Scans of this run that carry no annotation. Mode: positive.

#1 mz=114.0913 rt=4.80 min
85.684  102 | 114.092  1000

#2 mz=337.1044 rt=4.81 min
135.103  82 | 173.122  63 | 183.101  72 | 203.040  79
207.070  101 | 210.936  79 | 235.152  63 | 237.074  76
247.088  76 | 291.050  72 | 300.033  63 | 317.039  72
335.213  53 | 337.103  1000

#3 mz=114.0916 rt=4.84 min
82.532  173 | 114.091  1000

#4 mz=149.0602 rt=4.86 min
147.525  232 | 149.059  1000

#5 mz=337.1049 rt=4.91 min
181.077  74 | 193.102  82 | 217.077  105 | 217.124  47
233.077  98 | 261.031  86 | 289.214  94 | 297.094  82
319.056  90 | 319.188  94 | 321.194  62 | 337.105  1000

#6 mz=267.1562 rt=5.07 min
125.098  263 | 141.048  246 | 176.191  53 | 193.180  228
203.111  211 | 249.147  307 | 265.136  281 | 267.155  1000

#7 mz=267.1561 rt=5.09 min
86.061  289 | 95.051  183 | 123.122  190 | 153.120  246
207.096  190 | 226.050  85 | 231.133  260 | 251.197  239
253.053  141 | 267.154  1000

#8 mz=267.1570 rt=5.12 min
127.071  209 | 171.074  187 | 179.153  149 | 194.928  112
223.116  209 | 249.155  224 | 249.208  149 | 265.141  149
265.172  202 | 267.154  1000

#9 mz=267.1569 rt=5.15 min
97.102  235 | 111.119  189 | 208.956  159 | 209.114  189
210.115  159 | 225.149  235 | 227.267  189 | 229.035  159
233.058  250 | 249.155  151 | 267.156  1000

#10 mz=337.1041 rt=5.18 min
99.988  81 | 260.994  100 | 304.081  88 | 307.155  144
319.162  200 | 321.018  144 | 321.129  200 | 334.155  81
335.137  194 | 337.101  1000

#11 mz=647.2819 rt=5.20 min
213.105  87 | 222.922  81 | 233.077  102 | 335.195  78
337.100  72 | 371.917  72 | 437.197  1000 | 437.266  81
438.195  181 | 439.220  81 | 453.148  84 | 513.128  75
540.135  75 | 604.028  75

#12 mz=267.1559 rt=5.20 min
80.949  138 | 155.015  238 | 191.098  100 | 196.175  46
208.105  161 | 213.122  131 | 233.159  161 | 236.090  285
243.031  108 | 250.143  215 | 251.161  138 | 267.155  1000

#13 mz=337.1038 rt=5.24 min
171.908  109 | 205.083  65 | 213.047  73 | 255.065  59
258.134  62 | 268.999  59 | 277.038  50 | 278.196  62
286.053  65 | 299.096  85 | 317.050  47 | 319.053  59
329.181  65 | 337.103  1000

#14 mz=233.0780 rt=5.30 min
155.092  170 | 197.035  110 | 216.063  110 | 231.138  121
233.080  1000

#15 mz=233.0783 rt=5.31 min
157.082  118 | 216.130  85 | 217.148  127 | 233.078  1000

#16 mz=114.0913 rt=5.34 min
106.501  299 | 114.092  1000

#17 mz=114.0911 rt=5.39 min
96.082  233 | 114.091  1000

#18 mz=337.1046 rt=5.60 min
101.070  52 | 137.056  55 | 187.114  62 | 222.893  50
285.098  38 | 319.096  26 | 321.084  60 | 321.127  40
325.165  64 | 330.990  67 | 337.106  1000

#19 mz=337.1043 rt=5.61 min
97.129  25 | 126.878  25 | 158.103  93 | 235.210  106
241.034  136 | 278.127  25 | 279.114  102 | 290.120  81
306.906  119 | 334.022  72 | 335.309  59 | 337.105  1000

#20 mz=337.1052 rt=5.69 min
111.008  92 | 146.069  92 | 175.146  73 | 230.041  58
334.751  43 | 337.105  1000

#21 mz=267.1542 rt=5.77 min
82.021  184 | 176.156  176 | 178.104  224 | 190.089  208
205.017  216 | 231.138  144 | 231.868  216 | 249.136  248
251.126  152 | 251.196  216 | 251.230  208 | 265.133  184
267.156  1000

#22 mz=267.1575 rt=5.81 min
135.121  148 | 202.941  174 | 209.164  188 | 211.116  128
219.051  94 | 243.051  188 | 248.957  148 | 249.147  275
250.156  148 | 251.171  94 | 257.060  107 | 267.157  1000

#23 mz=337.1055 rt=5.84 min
139.972  79 | 162.996  103 | 208.143  100 | 209.075  83
215.023  62 | 287.855  97 | 333.684  69 | 335.185  59
337.103  1000

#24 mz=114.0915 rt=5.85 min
77.581  361 | 114.092  1000

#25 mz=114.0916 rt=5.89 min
113.109  221 | 114.093  1000 | 114.135  271

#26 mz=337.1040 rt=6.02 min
101.058  71 | 107.100  30 | 109.008  71 | 207.029  52
232.286  82 | 233.091  93 | 247.084  74 | 313.146  82
321.129  82 | 335.184  100 | 335.223  74 | 337.103  1000

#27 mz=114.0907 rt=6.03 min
96.080  179 | 114.092  1000

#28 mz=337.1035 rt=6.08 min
164.859  61 | 216.925  68 | 221.048  119 | 275.192  48
277.138  102 | 284.133  71 | 335.192  85 | 337.103  1000

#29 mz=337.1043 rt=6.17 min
117.092  103 | 176.986  75 | 230.029  116 | 251.049  84
277.188  59 | 298.794  91 | 335.186  84 | 335.229  97
337.104  1000

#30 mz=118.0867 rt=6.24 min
99.515  336 | 118.087  1000

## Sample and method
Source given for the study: Homo sapiens
MS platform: maXis
Preparation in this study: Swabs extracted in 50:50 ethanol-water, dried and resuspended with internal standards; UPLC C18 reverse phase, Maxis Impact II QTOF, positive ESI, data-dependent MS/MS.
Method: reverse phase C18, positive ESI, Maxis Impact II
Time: Week 11
Material: shirt swab
Dataset: Lululemon clothes study
Keywords: clothes, beauty
